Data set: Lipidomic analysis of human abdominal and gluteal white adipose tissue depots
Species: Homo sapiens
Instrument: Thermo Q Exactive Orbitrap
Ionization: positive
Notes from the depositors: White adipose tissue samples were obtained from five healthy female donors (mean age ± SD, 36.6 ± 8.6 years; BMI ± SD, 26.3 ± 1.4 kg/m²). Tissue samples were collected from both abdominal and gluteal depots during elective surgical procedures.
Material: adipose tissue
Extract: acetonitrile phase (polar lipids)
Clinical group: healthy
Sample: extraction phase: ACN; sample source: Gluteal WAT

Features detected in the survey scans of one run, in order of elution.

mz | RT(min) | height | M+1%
438.348 | 9.06 | 3.1e5 | -
738.545 | 9.06 | 1.6e5 | 43
872.540 | 9.06 | 6.8e4 | -
514.877 | 9.06 | 5.1e4 | -
335.126 | 9.10 | 3.9e5 | -
451.231 | 9.10 | 2.1e5 | -
317.115 | 9.10 | 6.7e4 | -
363.311 | 9.10 | 5.5e4 | -
287.149 | 9.10 | 5.4e4 | -
794.570 | 9.14 | 4.3e5 | 53
628.553 | 9.14 | 1.6e5 | -
790.538 | 9.14 | 1.1e5 | -
721.586 | 9.14 | 1.0e5 | -
702.865 | 9.14 | 9.9e4 | -
424.203 | 9.14 | 5.7e4 | -
464.896 | 9.14 | 5.6e4 | -
479.263 | 9.14 | 5.6e4 | -
375.845 | 9.14 | 5.1e4 | -
924.271 | 9.19 | 6.5e5 | 85
301.142 | 9.19 | 6.0e5 | 19
764.525 | 9.19 | 2.7e5 | 40
774.528 | 9.19 | 1.9e5 | -
299.111 | 9.19 | 1.4e5 | -
256.962 | 9.19 | 6.3e4 | -
742.537 | 9.19 | 5.8e4 | -
876.801 | 9.19 | 5.6e4 | -
738.508 | 9.23 | 3.8e5 | -
566.890 | 9.23 | 2.1e5 | -
273.185 | 9.23 | 6.9e4 | -
385.155 | 9.23 | 6.5e4 | -
880.592 | 9.28 | 6.1e5 | 49
858.527 | 9.28 | 3.3e5 | 65
786.601 | 9.28 | 1.3e5 | -
892.796 | 9.28 | 5.9e4 | -
715.576 | 9.32 | 4.0e5 | 40
561.364 | 9.32 | 7.0e4 | -
714.544 | 9.37 | 5.7e5 | 43
1024.679 | 9.37 | 4.1e5 | 61
854.570 | 9.37 | 3.8e5 | 51
792.551 | 9.37 | 2.9e5 | -
266.173 | 9.37 | 2.5e5 | -
1016.507 | 9.37 | 2.3e5 | -
930.587 | 9.37 | 2.3e5 | -
719.571 | 9.37 | 2.1e5 | -
688.528 | 9.37 | 2.0e5 | -
955.758 | 9.37 | 2.0e5 | -
341.306 | 9.37 | 1.9e5 | -
989.488 | 9.37 | 1.9e5 | -
858.601 | 9.37 | 1.8e5 | -
449.361 | 9.37 | 1.7e5 | -
950.803 | 9.37 | 1.7e5 | -
1051.480 | 9.37 | 1.6e5 | -
659.288 | 9.37 | 1.3e5 | -
626.538 | 9.37 | 1.1e5 | -
257.100 | 9.37 | 1.1e5 | -
822.603 | 9.37 | 8.3e4 | -
341.233 | 9.37 | 6.3e4 | -
824.770 | 9.37 | 6.1e4 | -
999.517 | 9.41 | 6.1e5 | 57
640.588 | 9.41 | 3.8e5 | 46
383.316 | 9.41 | 3.4e5 | -
1067.505 | 9.41 | 3.2e5 | -
559.434 | 9.41 | 2.2e5 | -
440.447 | 9.41 | 2.1e5 | -
277.217 | 9.41 | 8.4e4 | -
683.367 | 9.41 | 8.3e4 | -
518.433 | 9.41 | 8.1e4 | -
285.243 | 9.41 | 6.8e4 | -
558.473 | 9.46 | 4.2e5 | 35
328.082 | 9.46 | 9.6e4 | -
261.093 | 9.46 | 6.7e4 | -
376.270 | 9.46 | 6.5e4 | -
265.217 | 9.46 | 6.5e4 | -
592.458 | 9.50 | 4.9e5 | -
806.493 | 9.50 | 4.3e5 | 45
585.356 | 9.50 | 3.3e5 | -
577.520 | 9.50 | 3.0e5 | 42
828.475 | 9.50 | 1.8e5 | -
433.368 | 9.50 | 1.2e5 | -
315.254 | 9.50 | 6.8e4 | -
530.442 | 9.50 | 6.4e4 | -
494.354 | 9.50 | 6.3e4 | -
716.557 | 9.55 | 4.0e5 | 46
787.546 | 9.55 | 2.4e5 | -
554.479 | 9.55 | 9.4e4 | -
822.755 | 9.55 | 9.2e4 | -
410.436 | 9.55 | 8.8e4 | -
787.604 | 9.55 | 8.2e4 | -
422.882 | 9.55 | 6.8e4 | -
856.509 | 9.59 | 4.0e5 | 52
860.542 | 9.59 | 2.5e5 | -
466.463 | 9.59 | 1.3e5 | -
675.415 | 9.59 | 1.0e5 | -
445.368 | 9.64 | 2.7e5 | -
865.768 | 9.64 | 5.9e4 | -
644.494 | 9.68 | 7.8e4 | -
862.625 | 9.73 | 3.5e5 | -
808.663 | 9.73 | 2.6e5 | -
255.232 | 9.73 | 1.1e5 | -
898.554 | 9.77 | 6.3e5 | 45
732.500 | 9.77 | 6.0e5 | -
846.541 | 9.77 | 4.1e5 | 56
739.596 | 9.77 | 4.0e5 | -
603.535 | 9.77 | 3.7e5 | -
702.540 | 9.77 | 3.7e5 | -
744.046 | 9.77 | 3.6e5 | -
727.038 | 9.77 | 3.5e5 | -
854.488 | 9.77 | 3.3e5 | -
818.059 | 9.77 | 3.2e5 | -
828.615 | 9.77 | 2.9e5 | -
812.599 | 9.77 | 2.0e5 | -
864.765 | 9.77 | 1.6e5 | -
265.180 | 9.77 | 1.3e5 | -
744.582 | 9.77 | 1.3e5 | -
268.212 | 9.77 | 1.1e5 | -
889.528 | 9.82 | 6.4e5 | -
769.053 | 9.82 | 6.3e5 | -
861.531 | 9.82 | 6.2e5 | -
755.037 | 9.82 | 6.2e5 | 34
729.055 | 9.82 | 4.0e5 | -
778.063 | 9.82 | 3.6e5 | -
812.493 | 9.82 | 3.2e5 | 80
940.526 | 9.82 | 2.9e5 | -
856.582 | 9.82 | 2.7e5 | 61
774.542 | 9.82 | 2.6e5 | 64
862.508 | 9.82 | 2.6e5 | -
779.578 | 9.82 | 2.1e5 | -
743.092 | 9.82 | 1.9e5 | -
929.519 | 9.82 | 1.8e5 | -
845.506 | 9.82 | 1.8e5 | -
755.067 | 9.82 | 1.6e5 | -
682.599 | 9.82 | 1.5e5 | -
615.957 | 9.82 | 1.5e5 | -
371.326 | 9.82 | 1.3e5 | -
769.592 | 9.86 | 5.5e5 | -
510.489 | 9.86 | 4.8e5 | -
492.477 | 9.86 | 3.0e5 | -
820.585 | 9.86 | 2.2e5 | -
800.557 | 9.86 | 2.1e5 | -
629.553 | 9.86 | 2.0e5 | -
911.559 | 9.86 | 1.6e5 | -
526.362 | 9.86 | 1.4e5 | -
330.264 | 9.86 | 1.3e5 | -
784.644 | 9.95 | 4.5e5 | -
518.493 | 9.95 | 4.2e5 | -
891.546 | 10.00 | 4.6e5 | 54
742.063 | 10.00 | 2.3e5 | -
942.543 | 10.00 | 2.3e5 | -
770.598 | 10.00 | 1.3e5 | -
1010.531 | 10.00 | 1.0e5 | -
1159.330 | 10.04 | 6.3e5 | 80
780.492 | 10.04 | 5.7e5 | -
771.066 | 10.04 | 4.4e5 | -
1172.341 | 10.04 | 4.3e5 | 105
984.514 | 10.04 | 3.9e5 | 53
815.043 | 10.04 | 3.6e5 | -
757.056 | 10.04 | 3.0e5 | 36
933.515 | 10.04 | 2.6e5 | -
398.762 | 10.04 | 2.0e5 | -
586.541 | 10.04 | 1.4e5 | -
288.253 | 10.04 | 1.3e5 | -
553.391 | 10.04 | 8.5e4 | -
864.518 | 10.09 | 5.6e5 | -
784.486 | 10.09 | 5.0e5 | 46
840.512 | 10.09 | 4.4e5 | 39
522.598 | 10.09 | 3.8e5 | 43
858.521 | 10.09 | 3.6e5 | 57
878.521 | 10.09 | 3.4e5 | 47
758.704 | 10.09 | 3.2e5 | -
900.505 | 10.09 | 3.1e5 | 66
830.528 | 10.09 | 1.6e5 | -
843.524 | 10.09 | 1.5e5 | -
654.568 | 10.09 | 1.2e5 | -
776.543 | 10.13 | 4.8e5 | 75
998.286 | 10.17 | 4.5e5 | -
798.589 | 10.17 | 3.6e5 | -
756.591 | 10.17 | 3.4e5 | 57
950.803 | 10.17 | 1.3e5 | -
520.509 | 10.17 | 1.2e5 | -
275.258 | 10.17 | 1.0e5 | -
269.247 | 10.17 | 8.4e4 | -
280.163 | 10.22 | 1.1e5 | -
430.244 | 10.26 | 1.7e5 | -
522.385 | 10.26 | 1.5e5 | -
537.356 | 10.26 | 1.4e5 | -
764.520 | 10.31 | 5.8e5 | 52
906.608 | 10.31 | 2.9e5 | -
786.502 | 10.31 | 2.2e5 | -
351.099 | 10.31 | 1.1e5 | -
394.301 | 10.31 | 7.7e4 | -
770.511 | 10.35 | 6.2e5 | 66
778.074 | 10.35 | 5.2e5 | -
876.564 | 10.35 | 3.0e5 | -
804.590 | 10.35 | 3.0e5 | -
792.491 | 10.35 | 2.7e5 | -
760.487 | 10.35 | 2.5e5 | -
900.569 | 10.35 | 2.0e5 | -
899.555 | 10.35 | 1.4e5 | -
304.155 | 10.35 | 1.1e5 | -
776.098 | 10.40 | 6.1e5 | -
